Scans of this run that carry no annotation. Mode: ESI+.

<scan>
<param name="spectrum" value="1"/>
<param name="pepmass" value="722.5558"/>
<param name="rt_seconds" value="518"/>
<mz>158.9693 174.9171 174.9556 184.0731 184.8836 185.0790 200.9534 226.9469 236.2397 244.9778 260.2305 310.9165 378.9123 722.5546</mz>
<intensity>3 4 6 85 3 11 7 9 3 4 3 4 3 100</intensity>
</scan>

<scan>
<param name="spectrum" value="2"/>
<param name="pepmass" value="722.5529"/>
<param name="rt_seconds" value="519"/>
<mz>135.0006 158.9568 174.9535 184.0745 185.0757 200.9519 216.9201 226.9523 243.9346 284.3075 310.9193 378.8938 673.4766 722.5508</mz>
<intensity>3 2 5 62 3 14 4 7 3 2 3 3 3 100</intensity>
</scan>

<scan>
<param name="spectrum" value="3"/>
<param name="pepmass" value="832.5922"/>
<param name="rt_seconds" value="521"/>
<mz>146.9812 184.0303 184.0748 185.0721 226.9473 649.5178 650.5281 652.5978 653.6028 773.5109 774.5114 776.5911 777.6050 832.5975</mz>
<intensity>23 5 100 5 9 14 9 46 15 4 6 34 6 5</intensity>
</scan>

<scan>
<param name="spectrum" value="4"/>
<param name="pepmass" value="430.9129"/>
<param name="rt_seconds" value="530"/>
<mz>158.9402 158.9639 159.1142 163.1065 165.0901 166.0919 177.0829 189.1314 191.1063 201.1283 205.1175 226.9500 233.1469 429.3653</mz>
<intensity>14 72 9 14 100 11 14 7 22 12 20 42 8 7</intensity>
</scan>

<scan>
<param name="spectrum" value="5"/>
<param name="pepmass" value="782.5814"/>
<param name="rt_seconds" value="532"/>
<mz>146.9838 158.9589 184.0760 200.9477 216.9261 226.9511 310.9254 378.9077 446.8820 598.4987 599.5087 600.4800 711.5651 723.4951</mz>
<intensity>35 6 100 16 7 13 10 9 10 6 14 8 6 9</intensity>
</scan>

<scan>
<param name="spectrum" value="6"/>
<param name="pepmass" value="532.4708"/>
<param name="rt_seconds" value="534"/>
<mz>134.9966 149.0738 158.9636 190.8944 190.9158 200.9496 226.9525 227.9511 344.2863 532.4656</mz>
<intensity>7 6 35 8 8 24 21 5 6 100</intensity>
</scan>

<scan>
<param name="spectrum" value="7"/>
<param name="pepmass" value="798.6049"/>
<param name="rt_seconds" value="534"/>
<mz>134.9983 146.9815 158.9646 184.0732 185.0730 200.9504 226.9501 320.8337 320.8654 336.9217 353.9284 456.8553 737.5441 798.6017</mz>
<intensity>7 8 8 100 19 24 26 9 8 7 8 7 8 67</intensity>
</scan>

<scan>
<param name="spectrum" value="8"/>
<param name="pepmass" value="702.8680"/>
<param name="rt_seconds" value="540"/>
<mz>134.9868 158.9647 184.0630 200.9541 218.9181 226.9501 227.9529 256.9651 294.9439 362.8648 362.9230 368.8852 430.9198 533.4510</mz>
<intensity>3 25 5 12 4 100 5 4 6 4 9 4 3 3</intensity>
</scan>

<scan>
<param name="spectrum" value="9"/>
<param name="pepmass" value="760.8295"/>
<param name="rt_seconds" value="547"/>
<mz>158.9606 184.0726 185.0747 200.9494 216.9220 218.9257 226.9492 294.9323 336.9196 352.8983 354.8911 362.8978 362.9403 430.9133</mz>
<intensity>7 100 12 10 18 6 43 6 6 5 5 6 5 4</intensity>
</scan>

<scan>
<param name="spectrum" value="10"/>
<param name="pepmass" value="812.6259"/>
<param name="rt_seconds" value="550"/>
<mz>146.9800 158.9641 184.0298 184.0719 185.0743 200.9526 226.9496 270.9690 336.9268 396.3462 627.5372 809.6473 810.5517 812.6302</mz>
<intensity>7 5 3 100 5 23 9 5 11 3 4 3 5 31</intensity>
</scan>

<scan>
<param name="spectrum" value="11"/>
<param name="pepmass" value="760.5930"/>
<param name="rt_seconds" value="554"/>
<mz>124.9978 158.9676 183.9370 184.0728 185.0508 185.0754 189.0836 216.9240 226.9554 236.2377 294.9408 362.9137 391.2342 757.5489</mz>
<intensity>4 4 4 100 4 9 4 17 10 6 4 5 8 6</intensity>
</scan>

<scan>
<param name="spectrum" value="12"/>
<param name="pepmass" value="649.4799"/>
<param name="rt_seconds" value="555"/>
<mz>158.9688 174.9461 204.0918 204.1148 226.9482 310.8284 340.3620 355.2253 378.9974 446.8348 468.3438 469.3611 634.4792 649.4830</mz>
<intensity>6 5 7 22 15 7 5 6 7 5 36 5 7 100</intensity>
</scan>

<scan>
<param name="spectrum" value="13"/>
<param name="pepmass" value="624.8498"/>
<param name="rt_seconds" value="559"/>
<mz>158.9655 200.9558 216.9238 226.9533 352.8935 393.9694 415.9641 475.9937 477.9895 539.9468 539.9990 540.9949 622.0272 623.0408</mz>
<intensity>7 4 8 13 4 4 3 6 5 4 12 4 100 17</intensity>
</scan>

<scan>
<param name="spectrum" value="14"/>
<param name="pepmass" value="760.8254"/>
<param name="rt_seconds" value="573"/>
<mz>158.9642 184.0707 200.9526 216.9223 218.9174 226.9518 352.8917 354.8925 389.2061 389.2711 420.8881 757.5566 758.5775 758.6326</mz>
<intensity>17 64 16 51 21 100 17 12 7 9 13 7 8 7</intensity>
</scan>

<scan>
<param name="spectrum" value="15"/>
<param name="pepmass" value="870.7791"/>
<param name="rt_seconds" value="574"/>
<mz>135.0017 158.9620 184.0707 200.9184 200.9528 216.9246 226.9487 270.9764 294.9391 336.9275 362.9216 394.8880 430.8967 462.8660</mz>
<intensity>10 38 7 8 19 10 100 8 17 20 16 12 12 8</intensity>
</scan>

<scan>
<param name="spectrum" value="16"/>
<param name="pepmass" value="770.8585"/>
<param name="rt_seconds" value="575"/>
<mz>146.9816 158.9619 184.0710 200.9451 216.9173 218.9076 224.2412 226.9495 227.9410 270.9816 294.8482 294.9382 362.9158 430.9210</mz>
<intensity>3 18 9 6 3 3 5 100 7 3 4 4 11 6</intensity>
</scan>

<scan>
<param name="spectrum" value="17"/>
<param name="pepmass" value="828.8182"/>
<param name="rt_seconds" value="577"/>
<mz>200.9498 216.8970 216.9216 218.9233 226.9054 226.9501 294.9339 336.9277 352.9051 362.9301 420.8909 430.8953 556.8725 826.6468</mz>
<intensity>15 15 44 17 9 100 11 10 21 20 15 8 12 26</intensity>
</scan>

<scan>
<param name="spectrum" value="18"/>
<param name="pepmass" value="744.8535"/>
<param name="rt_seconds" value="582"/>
<mz>134.9855 158.9550 184.0677 200.9513 216.9211 226.9499 228.9631 268.9409 270.9785 289.0148 336.9254 430.9182 473.8561 729.6193</mz>
<intensity>6 6 6 100 9 24 5 6 14 5 32 5 4 4</intensity>
</scan>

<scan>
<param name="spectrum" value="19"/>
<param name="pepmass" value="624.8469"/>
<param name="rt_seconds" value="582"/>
<mz>158.9634 200.9538 207.9838 216.9266 226.9178 226.9502 340.3525 415.9731 475.9878 540.0020 621.8636 621.9324 622.0352 623.0272</mz>
<intensity>24 13 10 23 9 36 8 10 11 25 8 16 100 31</intensity>
</scan>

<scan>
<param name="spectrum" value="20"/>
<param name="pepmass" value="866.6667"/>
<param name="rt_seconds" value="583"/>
<mz>158.9591 200.9540 226.9503 227.9516 294.9372 324.8956 362.9302 394.8796 404.8813 430.8887 430.9160 488.8578 794.6083 866.6617</mz>
<intensity>18 12 72 8 15 9 9 12 11 9 10 8 11 100</intensity>
</scan>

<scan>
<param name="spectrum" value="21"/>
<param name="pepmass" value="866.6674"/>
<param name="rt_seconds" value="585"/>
<mz>158.9642 200.9474 216.9232 226.9489 243.9484 270.0017 270.9823 336.9167 362.9233 388.8335 795.5804 808.6351 809.6083 866.6731</mz>
<intensity>17 18 16 55 7 7 8 6 14 6 7 6 6 100</intensity>
</scan>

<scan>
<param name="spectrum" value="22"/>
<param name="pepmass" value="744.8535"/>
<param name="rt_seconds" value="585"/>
<mz>134.9993 184.0711 200.9525 201.9602 226.9460 227.9477 269.9872 270.9716 294.9247 336.9237 337.9199 361.2667 404.9092 472.9052</mz>
<intensity>6 5 100 4 14 5 4 16 4 26 4 4 8 5</intensity>
</scan>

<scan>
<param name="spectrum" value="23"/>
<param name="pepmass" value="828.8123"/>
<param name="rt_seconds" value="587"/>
<mz>158.9654 200.9501 216.9254 218.9155 226.9523 284.9115 294.9305 336.9294 352.8940 354.8912 362.9035 362.9376 420.8897 826.6357</mz>
<intensity>20 20 43 24 100 10 9 9 22 10 9 13 20 10</intensity>
</scan>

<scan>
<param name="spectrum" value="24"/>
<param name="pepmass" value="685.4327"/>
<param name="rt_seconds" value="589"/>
<mz>685.4320</mz>
<intensity>100</intensity>
</scan>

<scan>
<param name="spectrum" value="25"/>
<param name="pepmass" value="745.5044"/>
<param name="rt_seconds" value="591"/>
<mz>135.0007 158.9668 184.0689 200.9506 226.9541 268.9484 270.9199 270.9784 336.9251 404.9055 472.8852 676.5761 685.4568 743.5800</mz>
<intensity>13 7 5 100 15 6 5 13 20 10 4 4 5 7</intensity>
</scan>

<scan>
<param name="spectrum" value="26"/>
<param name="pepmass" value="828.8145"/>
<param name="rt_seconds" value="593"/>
<mz>158.9675 200.9488 216.9221 218.9194 226.9079 226.9513 270.9767 336.9292 352.8972 354.9004 362.9338 420.8767 488.8686 648.6015</mz>
<intensity>19 7 31 11 7 100 6 7 15 6 12 15 6 7</intensity>
</scan>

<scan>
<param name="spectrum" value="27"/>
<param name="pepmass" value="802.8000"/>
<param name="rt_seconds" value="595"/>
<mz>158.9662 184.0715 200.9526 226.9502 270.9809 294.9432 310.9296 324.9051 326.8846 354.8834 362.9268 394.8911 396.8888 430.9048</mz>
<intensity>17 15 26 100 11 7 6 6 7 4 16 5 5 12</intensity>
</scan>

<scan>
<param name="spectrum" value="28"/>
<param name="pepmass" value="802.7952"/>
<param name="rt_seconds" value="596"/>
<mz>135.0011 158.9661 184.0704 200.9534 216.9278 226.9522 227.9563 294.9463 326.8855 362.9301 404.9156 406.9691 430.9055 799.5800</mz>
<intensity>8 16 9 23 19 100 9 9 6 16 6 6 6 6</intensity>
</scan>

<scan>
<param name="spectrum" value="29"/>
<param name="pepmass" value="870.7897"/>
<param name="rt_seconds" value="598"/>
<mz>135.0047 158.9661 200.9513 226.9520 227.9510 270.9817 294.9438 336.9314 362.9252 430.9105 462.8636 464.9062 866.6556 867.6234</mz>
<intensity>8 23 26 100 7 11 15 13 16 15 6 7 6 7</intensity>
</scan>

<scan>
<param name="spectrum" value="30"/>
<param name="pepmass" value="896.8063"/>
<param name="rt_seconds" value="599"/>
<mz>158.9519 200.9514 216.8942 216.9263 226.9508 270.9785 294.9427 352.9004 354.8943 362.9314 404.9204 420.8890 430.9182 488.8591</mz>
<intensity>14 14 8 35 100 12 10 27 11 21 9 32 11 12</intensity>
</scan>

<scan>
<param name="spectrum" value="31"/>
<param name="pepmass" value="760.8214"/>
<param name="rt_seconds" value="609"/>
<mz>158.9629 184.0681 200.9538 216.9216 218.9171 226.9505 284.9116 294.9401 310.9235 352.8888 354.8868 393.2073 420.8838 690.5977</mz>
<intensity>32 66 32 54 20 100 13 14 9 15 11 9 14 9</intensity>
</scan>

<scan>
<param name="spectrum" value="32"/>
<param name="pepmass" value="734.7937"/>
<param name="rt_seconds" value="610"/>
<mz>120.0057 158.9652 184.0719 200.9458 226.8959 226.9507 259.9776 294.9349 336.9204 352.9304 362.9210 396.9408 430.9134 673.5224</mz>
<intensity>4 18 9 20 6 100 4 5 4 6 6 4 7 5</intensity>
</scan>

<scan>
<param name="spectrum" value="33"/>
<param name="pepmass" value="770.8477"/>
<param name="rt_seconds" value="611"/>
<mz>158.9628 184.0656 200.9498 218.9121 226.9501 227.9518 228.9500 268.9543 294.9412 362.9232 430.8895 430.9232 632.5472 634.5858</mz>
<intensity>22 4 3 3 100 3 2 2 4 12 8 5 2 3</intensity>
</scan>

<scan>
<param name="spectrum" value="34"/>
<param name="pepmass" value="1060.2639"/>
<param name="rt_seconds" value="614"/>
<mz>158.9571 200.9590 226.9498 243.9436 270.9766 311.0152 352.8953 362.9223 430.9106 447.9129 854.6061 854.6803 855.6994 994.7228</mz>
<intensity>44 27 100 20 27 18 23 29 38 19 18 40 20 25</intensity>
</scan>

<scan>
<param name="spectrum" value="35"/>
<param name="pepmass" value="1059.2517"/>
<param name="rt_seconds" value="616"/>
<mz>135.0019 158.9646 216.9162 226.9504 270.9699 294.9380 336.9122 355.0681 362.9256 430.9176 447.8844 498.8927 518.9069 854.6782</mz>
<intensity>16 28 15 100 19 20 23 24 23 30 20 20 16 15</intensity>
</scan>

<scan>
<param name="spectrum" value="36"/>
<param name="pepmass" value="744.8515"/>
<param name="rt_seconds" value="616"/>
<mz>132.9845 135.0048 158.9742 184.0788 200.9517 201.9568 226.9523 270.9801 336.9222 377.1803 377.2345 378.2378 404.9162 472.9065</mz>
<intensity>5 8 5 6 100 5 25 25 34 5 7 6 7 5</intensity>
</scan>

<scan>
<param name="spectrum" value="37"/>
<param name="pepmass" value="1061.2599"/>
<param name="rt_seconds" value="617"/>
<mz>158.9650 216.9237 226.9516 227.9562 362.9349 379.9169 420.8954 430.9105 566.8889 854.6713 994.7296 1059.1171 1059.2628 1061.2639</mz>
<intensity>9 14 54 9 11 8 9 9 8 8 8 9 100 91</intensity>
</scan>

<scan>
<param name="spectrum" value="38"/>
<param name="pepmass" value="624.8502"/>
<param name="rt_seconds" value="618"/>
<mz>158.9626 200.9590 216.9219 218.9153 226.9489 352.8968 393.9789 413.9863 476.0013 477.9838 539.9977 621.8925 622.0328 623.0364</mz>
<intensity>25 7 25 8 49 9 5 5 10 5 20 5 100 16</intensity>
</scan>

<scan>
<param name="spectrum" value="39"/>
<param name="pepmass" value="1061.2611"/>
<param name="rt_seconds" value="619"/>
<mz>158.9622 226.9083 226.9510 310.9268 336.9337 362.9286 404.9149 420.8856 430.9213 566.8848 994.7199 995.6594 1059.2543 1061.2454</mz>
<intensity>12 8 49 11 8 23 9 6 13 8 12 6 100 87</intensity>
</scan>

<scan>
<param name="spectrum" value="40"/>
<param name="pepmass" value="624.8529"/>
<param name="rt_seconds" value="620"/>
<mz>158.9612 200.9547 216.9271 218.9151 226.9516 340.3577 393.9786 455.9902 477.9851 540.0064 541.0162 621.9045 622.0276 623.0351</mz>
<intensity>14 8 27 11 36 5 6 9 7 16 5 7 100 24</intensity>
</scan>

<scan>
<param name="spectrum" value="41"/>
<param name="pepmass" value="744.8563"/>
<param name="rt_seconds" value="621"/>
<mz>135.0012 158.9620 184.0752 200.8931 200.9527 226.9547 233.1528 269.9961 270.9236 270.9772 336.9268 377.2298 404.9177 678.5934</mz>
<intensity>7 8 9 5 100 28 5 4 4 17 31 6 10 6</intensity>
</scan>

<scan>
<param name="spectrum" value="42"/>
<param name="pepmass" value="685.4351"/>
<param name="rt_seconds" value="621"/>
<mz>158.9627 200.9556 216.9227 218.9190 226.9521 284.9128 288.0643 336.9322 360.0290 683.5609 685.4347</mz>
<intensity>19 11 14 11 32 6 5 6 7 9 100</intensity>
</scan>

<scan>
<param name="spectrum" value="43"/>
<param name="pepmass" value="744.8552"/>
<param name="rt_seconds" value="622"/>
<mz>132.9908 135.0014 158.9545 184.0728 200.9062 200.9519 202.9776 226.9243 226.9525 270.9714 336.9248 404.9015 674.6076 678.5973</mz>
<intensity>4 12 7 8 5 100 4 4 27 21 26 6 4 5</intensity>
</scan>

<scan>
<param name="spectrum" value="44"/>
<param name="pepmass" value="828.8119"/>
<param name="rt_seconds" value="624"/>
<mz>135.0005 158.9599 200.9502 216.9197 218.9184 226.9075 226.9501 270.9807 294.9238 352.8483 352.8810 362.9258 420.8930 422.8756</mz>
<intensity>7 20 18 33 13 11 100 15 10 11 15 19 19 12</intensity>
</scan>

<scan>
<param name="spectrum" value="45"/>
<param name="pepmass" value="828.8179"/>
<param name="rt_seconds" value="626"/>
<mz>158.9621 200.9488 216.9159 218.9134 226.9073 226.9482 294.9386 336.9254 352.8967 354.8945 362.9239 404.9121 420.8825 430.9056</mz>
<intensity>21 13 38 12 11 100 10 13 22 11 18 8 23 12</intensity>
</scan>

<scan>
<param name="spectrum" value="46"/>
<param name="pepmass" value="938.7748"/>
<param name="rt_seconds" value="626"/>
<mz>158.9632 200.9559 226.9484 294.9217 294.9495 336.9213 362.9184 430.8775 430.9130 472.8915 498.9048 530.8397 566.8802 868.6893</mz>
<intensity>17 13 100 8 8 7 25 8 31 7 14 8 6 7</intensity>
</scan>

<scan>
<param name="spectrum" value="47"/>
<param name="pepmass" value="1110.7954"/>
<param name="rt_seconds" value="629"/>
<mz>158.9637 160.0339 200.9625 226.9500 227.9542 294.9420 362.9278 430.9139 498.9002 566.8920 634.8796 702.8440 835.6761 836.6592</mz>
<intensity>13 9 9 100 10 17 58 97 56 30 15 16 10 10</intensity>
</scan>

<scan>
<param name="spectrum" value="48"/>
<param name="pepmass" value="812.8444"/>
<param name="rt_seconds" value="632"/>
<mz>135.0032 146.9862 158.9652 184.0714 200.9530 218.9180 226.9505 264.2525 270.9775 336.9218 338.9572 404.9146 674.5956 678.6054</mz>
<intensity>16 11 13 84 100 13 29 13 59 36 10 18 18 14</intensity>
</scan>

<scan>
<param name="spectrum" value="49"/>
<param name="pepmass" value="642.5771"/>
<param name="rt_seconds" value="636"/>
<mz>107.9609 158.9639 175.8418 175.9560 200.9465 226.9536 241.9926 243.9263 300.9912 642.5717</mz>
<intensity>3 11 3 3 12 10 3 4 3 100</intensity>
</scan>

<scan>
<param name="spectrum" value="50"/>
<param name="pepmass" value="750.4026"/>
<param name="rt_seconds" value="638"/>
<mz>135.0039 158.9628 226.9526 270.9758 616.5721 680.5869 709.2454 709.3818 710.3853 711.2660 711.3765 712.2985 712.3936 750.4055</mz>
<intensity>7 9 28 9 7 6 10 100 50 10 41 9 24 7</intensity>
</scan>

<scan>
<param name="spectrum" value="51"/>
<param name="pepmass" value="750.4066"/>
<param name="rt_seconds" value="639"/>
<mz>135.0036 158.9647 216.9205 226.9538 227.9509 270.9789 272.9862 616.5378 617.5652 709.3832 710.3875 711.3825 712.3376 712.3790</mz>
<intensity>13 13 15 32 8 12 7 14 12 100 42 49 11 14</intensity>
</scan>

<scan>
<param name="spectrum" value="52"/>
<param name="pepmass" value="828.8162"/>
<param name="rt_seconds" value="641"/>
<mz>158.9636 200.9558 216.9212 218.9200 226.9489 270.9803 284.9099 294.9433 336.9272 352.8942 362.9194 420.8763 422.8636 422.8916</mz>
<intensity>18 24 43 11 100 12 12 10 11 10 24 12 11 9</intensity>
</scan>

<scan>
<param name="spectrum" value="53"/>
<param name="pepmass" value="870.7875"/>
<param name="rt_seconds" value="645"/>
<mz>158.9645 200.9527 216.9269 226.9506 228.9543 294.9320 352.8984 362.9237 378.9163 394.8799 430.9093 498.8981 566.8885 868.6627</mz>
<intensity>13 11 4 100 5 8 4 17 4 6 10 5 5 9</intensity>
</scan>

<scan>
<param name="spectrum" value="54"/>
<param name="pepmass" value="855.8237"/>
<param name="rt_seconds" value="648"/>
<mz>134.9884 158.9608 176.0687 216.9269 226.9494 243.9402 265.9585 270.9776 294.9343 311.9323 336.9166 362.9292 430.9084 515.8892</mz>
<intensity>10 25 14 14 100 25 9 13 13 9 12 13 8 8</intensity>
</scan>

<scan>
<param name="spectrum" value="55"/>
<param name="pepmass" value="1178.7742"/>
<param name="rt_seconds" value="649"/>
<mz>158.9592 226.9062 226.9529 292.9522 294.9435 362.9215 430.9135 498.8606 498.9033 566.8863 634.8648 702.8625 770.8590 838.8158</mz>
<intensity>13 13 100 14 17 59 91 15 62 30 22 16 12 10</intensity>
</scan>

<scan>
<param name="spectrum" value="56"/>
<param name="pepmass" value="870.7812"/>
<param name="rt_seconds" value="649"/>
<mz>134.9983 158.9615 200.9523 226.9510 265.9661 269.9875 270.9753 294.9246 362.9261 404.9159 430.9153 460.8576 498.9007 868.6689</mz>
<intensity>8 13 13 100 7 6 9 8 21 6 19 6 6 10</intensity>
</scan>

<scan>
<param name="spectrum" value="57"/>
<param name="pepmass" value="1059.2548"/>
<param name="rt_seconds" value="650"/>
<mz>158.9619 216.9190 226.9523 294.9420 336.9005 362.8787 362.9247 379.9155 430.9135 437.1965 447.9023 448.9355 498.8987 1059.2538</mz>
<intensity>12 8 100 11 8 9 22 10 18 9 23 10 12 60</intensity>
</scan>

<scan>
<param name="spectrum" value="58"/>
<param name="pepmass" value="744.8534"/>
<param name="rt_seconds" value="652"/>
<mz>135.0006 158.9649 184.0809 197.9709 200.9513 201.9602 226.9514 268.9327 269.9878 270.9737 336.9229 362.9388 404.9154 674.5020</mz>
<intensity>23 15 9 5 100 10 54 8 9 42 36 8 10 5</intensity>
</scan>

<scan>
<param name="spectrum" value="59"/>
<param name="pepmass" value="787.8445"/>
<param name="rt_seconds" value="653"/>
<mz>158.9578 184.0709 226.9527 227.9440 242.9415 243.9404 244.9861 312.0398 362.9265 404.9138 430.9122 516.8987 532.8672 583.4741</mz>
<intensity>19 16 100 11 7 15 16 7 13 7 8 7 9 9</intensity>
</scan>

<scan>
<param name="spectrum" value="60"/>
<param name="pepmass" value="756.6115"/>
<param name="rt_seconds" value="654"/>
<mz>158.9627 200.9561 216.9229 226.9492 270.9775 294.9455 336.9211 389.2263 430.9306 688.5093 688.6213 689.6315 690.5791 690.6300</mz>
<intensity>21 9 18 70 9 8 11 20 7 12 100 38 11 12</intensity>
</scan>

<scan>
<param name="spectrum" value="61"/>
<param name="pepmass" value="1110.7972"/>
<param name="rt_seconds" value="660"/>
<mz>226.9025 226.9512 294.9439 336.9301 362.9233 363.9006 430.9141 431.9187 498.8573 498.9029 499.8857 566.8917 634.8668 702.8377</mz>
<intensity>14 100 12 11 49 9 63 13 10 50 7 23 17 15</intensity>
</scan>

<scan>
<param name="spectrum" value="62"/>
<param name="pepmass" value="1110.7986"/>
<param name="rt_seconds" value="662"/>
<mz>158.9648 226.9501 294.9431 336.9221 362.9218 363.9329 430.9109 498.9105 566.8865 634.8113 634.8818 702.8573 770.7838 838.8223</mz>
<intensity>15 100 20 8 51 10 84 38 30 8 27 22 10 16</intensity>
</scan>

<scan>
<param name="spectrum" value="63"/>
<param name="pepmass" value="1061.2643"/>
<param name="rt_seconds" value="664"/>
<mz>146.9818 216.9207 226.9525 270.9602 312.0022 362.9258 380.9394 430.9152 447.8997 498.8875 583.8806 1059.0831 1059.2631 1061.2499</mz>
<intensity>8 7 100 7 7 19 10 33 11 7 7 7 19 22</intensity>
</scan>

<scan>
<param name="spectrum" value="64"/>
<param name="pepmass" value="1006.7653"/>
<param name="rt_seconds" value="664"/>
<mz>158.9626 200.9582 226.9529 255.9561 255.9902 270.9818 294.9153 294.9434 310.9861 336.9141 362.9306 430.9015 498.8503 498.8878</mz>
<intensity>26 21 100 6 6 11 9 21 6 7 25 26 8 11</intensity>
</scan>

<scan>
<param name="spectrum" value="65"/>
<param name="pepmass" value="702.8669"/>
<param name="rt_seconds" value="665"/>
<mz>158.9634 159.9662 226.9519 227.9538 229.9892 294.9368 335.1885 362.9209 365.0215 430.9217 498.9054</mz>
<intensity>20 1 100 4 1 4 2 12 1 3 2</intensity>
</scan>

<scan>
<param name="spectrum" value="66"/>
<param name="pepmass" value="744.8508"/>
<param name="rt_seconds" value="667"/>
<mz>135.0010 158.9632 200.9503 226.9515 227.9606 265.9459 269.9908 270.9789 336.9148 404.8603 404.9137 406.9278 430.9168 474.9307</mz>
<intensity>17 11 100 36 5 5 8 22 19 7 6 9 5 5</intensity>
</scan>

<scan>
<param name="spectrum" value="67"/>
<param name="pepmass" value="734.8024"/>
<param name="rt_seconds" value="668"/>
<mz>158.9622 200.9501 226.9507 227.9473 243.9391 256.9538 258.9666 260.9434 270.9788 294.9380 312.0208 362.9250 392.8714 430.8986</mz>
<intensity>14 7 100 4 4 4 4 5 4 10 4 11 4 6</intensity>
</scan>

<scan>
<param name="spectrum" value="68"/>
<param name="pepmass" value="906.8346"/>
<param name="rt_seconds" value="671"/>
<mz>158.9645 226.8979 226.9533 227.9577 243.9427 294.9400 362.9247 363.9283 430.9110 431.9089 498.9071 566.8935 634.8570 836.6364</mz>
<intensity>12 5 100 2 3 13 38 2 28 5 10 5 3 2</intensity>
</scan>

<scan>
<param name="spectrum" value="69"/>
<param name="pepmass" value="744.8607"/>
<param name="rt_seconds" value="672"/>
<mz>109.1038 135.0047 158.9654 200.9530 226.9525 243.9460 265.9642 268.9427 270.9064 270.9819 271.9887 336.9215 404.9394 406.9421</mz>
<intensity>7 15 11 100 31 6 7 9 6 45 8 22 7 7</intensity>
</scan>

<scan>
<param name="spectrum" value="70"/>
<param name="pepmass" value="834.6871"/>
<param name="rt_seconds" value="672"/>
<mz>135.0037 158.9630 184.0783 200.9536 218.9199 226.9503 294.9380 354.0433 362.9249 430.9159 498.9118 652.5861 777.5608 834.6768</mz>
<intensity>4 15 3 4 4 100 11 3 33 20 3 3 3 8</intensity>
</scan>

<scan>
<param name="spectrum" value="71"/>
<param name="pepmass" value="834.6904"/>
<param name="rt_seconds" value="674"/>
<mz>158.9358 158.9656 226.9510 270.9767 294.9410 362.8562 362.9228 430.8512 430.9069 498.9085 652.5939 776.5991 777.6040 834.6821</mz>
<intensity>3 15 100 4 6 3 27 3 11 3 3 4 4 4</intensity>
</scan>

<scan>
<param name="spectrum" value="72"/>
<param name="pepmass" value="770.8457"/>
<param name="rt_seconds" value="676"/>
<mz>158.9624 184.0810 226.9504 227.9560 228.9600 243.9415 292.9543 294.9034 294.9363 362.9260 363.9296 430.8513 430.9096 498.8893</mz>
<intensity>20 1 100 2 1 1 1 1 10 18 2 1 9 1</intensity>
</scan>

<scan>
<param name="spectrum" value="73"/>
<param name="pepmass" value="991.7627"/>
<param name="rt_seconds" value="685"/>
<mz>158.9656 216.9167 226.9501 243.9392 270.9611 294.9243 311.9228 314.9719 362.9181 430.9030 447.9083 515.8954 702.8713 924.5815</mz>
<intensity>12 9 100 9 8 8 11 9 15 16 10 10 7 8</intensity>
</scan>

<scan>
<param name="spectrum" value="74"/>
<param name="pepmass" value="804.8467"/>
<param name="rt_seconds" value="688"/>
<mz>158.9647 226.9477 265.9574 294.8649 294.9389 362.9223 430.8922 492.9611 498.8979 566.8936 670.6101 671.5088 671.6014 672.6006</mz>
<intensity>24 100 5 6 19 26 20 5 8 8 60 7 23 6</intensity>
</scan>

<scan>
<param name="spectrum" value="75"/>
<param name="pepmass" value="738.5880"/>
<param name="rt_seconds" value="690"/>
<mz>158.9650 218.9175 226.9502 227.9523 228.9551 270.9902 294.9494 362.8867 362.9246 380.9661 670.4694 670.6121 671.6023 672.6251</mz>
<intensity>29 6 97 8 6 8 7 9 20 6 7 100 42 20</intensity>
</scan>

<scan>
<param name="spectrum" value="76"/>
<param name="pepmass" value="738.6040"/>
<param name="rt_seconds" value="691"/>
<mz>158.9632 226.9524 227.9560 243.8991 265.9482 294.9242 367.2497 430.9060 670.4480 670.4922 670.6091 671.6094 672.5842 672.6132</mz>
<intensity>14 66 8 6 6 5 4 6 6 10 100 44 10 16</intensity>
</scan>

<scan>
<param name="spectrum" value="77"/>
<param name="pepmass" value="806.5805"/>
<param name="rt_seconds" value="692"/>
<mz>146.9734 158.9611 200.9411 226.8955 226.9499 227.9548 294.9345 362.9254 430.9097 670.4314 670.5281 670.6057 671.6143 672.6180</mz>
<intensity>8 26 7 9 88 10 7 21 9 6 27 100 38 17</intensity>
</scan>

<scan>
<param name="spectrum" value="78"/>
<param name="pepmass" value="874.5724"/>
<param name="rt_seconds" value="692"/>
<mz>158.9623 159.9701 216.9103 226.9510 258.9563 294.9410 301.2058 362.9261 363.9237 368.9486 430.9102 464.2221 670.6151 671.6087</mz>
<intensity>33 5 6 100 5 9 6 11 5 5 10 6 7 6</intensity>
</scan>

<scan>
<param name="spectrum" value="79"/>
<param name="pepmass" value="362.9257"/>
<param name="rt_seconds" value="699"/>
<mz>158.9636 226.8947 226.9457 360.3285 361.1418</mz>
<intensity>100 6 33 6 22</intensity>
</scan>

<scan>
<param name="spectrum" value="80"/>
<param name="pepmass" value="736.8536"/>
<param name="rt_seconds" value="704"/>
<mz>158.9665 226.8745 226.9514 227.9443 294.9445 319.1315 362.9250 398.0634 430.9092 465.2246 467.9368 498.8849 670.6093 671.6060</mz>
<intensity>12 8 100 6 10 4 20 4 19 4 4 4 10 5</intensity>
</scan>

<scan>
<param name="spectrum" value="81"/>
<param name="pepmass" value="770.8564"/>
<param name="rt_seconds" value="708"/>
<mz>158.9645 159.9656 184.0727 226.9517 227.9514 270.9888 294.8690 294.9412 362.9267 362.9986 363.9241 430.9129 431.8974 498.9011</mz>
<intensity>18 2 1 100 2 1 1 9 20 1 2 7 1 2</intensity>
</scan>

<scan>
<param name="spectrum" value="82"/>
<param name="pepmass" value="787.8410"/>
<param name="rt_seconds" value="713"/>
<mz>158.9606 184.0743 200.9455 226.9070 226.9515 243.9404 294.9416 312.0473 336.9186 362.9076 379.8701 379.9201 412.9232 447.8930</mz>
<intensity>31 20 8 8 100 33 9 8 7 8 7 9 8 14</intensity>
</scan>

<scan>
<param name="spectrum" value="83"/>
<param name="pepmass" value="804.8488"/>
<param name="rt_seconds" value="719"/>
<mz>158.9622 226.9513 227.9544 243.9233 265.9598 294.9389 362.8621 362.9276 396.9940 406.9520 430.9103 498.8893 566.8875 672.6132</mz>
<intensity>8 100 4 5 4 14 6 39 4 6 29 4 6 4</intensity>
</scan>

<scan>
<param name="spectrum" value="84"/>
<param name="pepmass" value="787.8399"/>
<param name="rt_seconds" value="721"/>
<mz>158.9625 184.0648 200.9574 226.9481 243.9370 244.9784 294.9425 311.0061 311.9344 313.0242 362.9094 362.9317 379.9149 447.9035</mz>
<intensity>23 8 11 100 22 9 9 6 6 7 10 9 11 8</intensity>
</scan>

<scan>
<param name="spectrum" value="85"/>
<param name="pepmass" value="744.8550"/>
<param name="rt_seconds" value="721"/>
<mz>135.0006 158.9431 158.9643 200.9522 226.9463 265.9688 269.9946 270.9774 336.9240 362.9239 404.9166 406.9472 472.8937 474.9466</mz>
<intensity>12 9 16 65 46 15 9 100 48 16 29 19 10 20</intensity>
</scan>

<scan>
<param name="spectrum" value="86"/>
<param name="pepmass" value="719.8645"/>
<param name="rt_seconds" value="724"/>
<mz>107.9672 158.9648 175.9555 176.0694 184.0768 200.9455 226.9526 228.9554 243.9382 270.9775 294.9412 349.2019 350.2092 447.9260</mz>
<intensity>7 38 7 7 8 11 100 8 25 8 10 13 7 7</intensity>
</scan>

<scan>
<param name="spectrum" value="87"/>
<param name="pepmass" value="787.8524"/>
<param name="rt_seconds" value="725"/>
<mz>158.9616 184.0732 200.9502 216.9337 226.9533 227.9583 243.9469 270.9706 311.0064 311.9299 312.0473 362.9250 379.9274 498.9149</mz>
<intensity>22 21 15 11 100 10 35 11 10 11 11 16 11 14</intensity>
</scan>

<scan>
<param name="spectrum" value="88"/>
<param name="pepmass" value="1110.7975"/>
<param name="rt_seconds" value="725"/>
<mz>158.9629 226.9514 294.9368 362.9284 430.8591 430.9171 431.9154 498.9009 499.9039 566.8901 608.9022 634.8745 702.8679 770.8469</mz>
<intensity>14 93 12 60 13 100 8 44 5 22 5 30 13 15</intensity>
</scan>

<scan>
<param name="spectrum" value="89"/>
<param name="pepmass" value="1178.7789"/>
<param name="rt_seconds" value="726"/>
<mz>158.9638 226.9525 294.9380 362.8676 362.9273 430.8487 430.9175 498.9013 566.8945 634.8472 634.8840 702.8657 770.8572 838.8394</mz>
<intensity>21 100 13 10 42 12 74 57 41 11 22 23 17 11</intensity>
</scan>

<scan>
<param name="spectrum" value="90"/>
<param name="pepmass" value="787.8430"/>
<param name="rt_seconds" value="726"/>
<mz>158.9639 176.0731 184.0719 226.9523 243.9411 244.9715 263.9930 310.9280 311.9326 362.9225 379.9130 380.9524 430.9190 447.8922</mz>
<intensity>27 5 20 100 38 10 6 6 6 13 9 7 6 7</intensity>
</scan>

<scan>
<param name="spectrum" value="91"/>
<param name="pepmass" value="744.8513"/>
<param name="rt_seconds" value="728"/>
<mz>135.0029 158.9638 200.9006 200.9521 226.9508 270.9809 336.9300 338.9632 362.9233 404.9130 406.9525 430.9021 472.9019 473.8983</mz>
<intensity>8 15 8 100 54 31 63 8 18 24 11 13 16 8</intensity>
</scan>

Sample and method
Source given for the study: animalia
Mass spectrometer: maXis
Preparation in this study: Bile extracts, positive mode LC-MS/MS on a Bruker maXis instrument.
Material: bile
Method: positive mode LC-MS/MS, maXis
Study: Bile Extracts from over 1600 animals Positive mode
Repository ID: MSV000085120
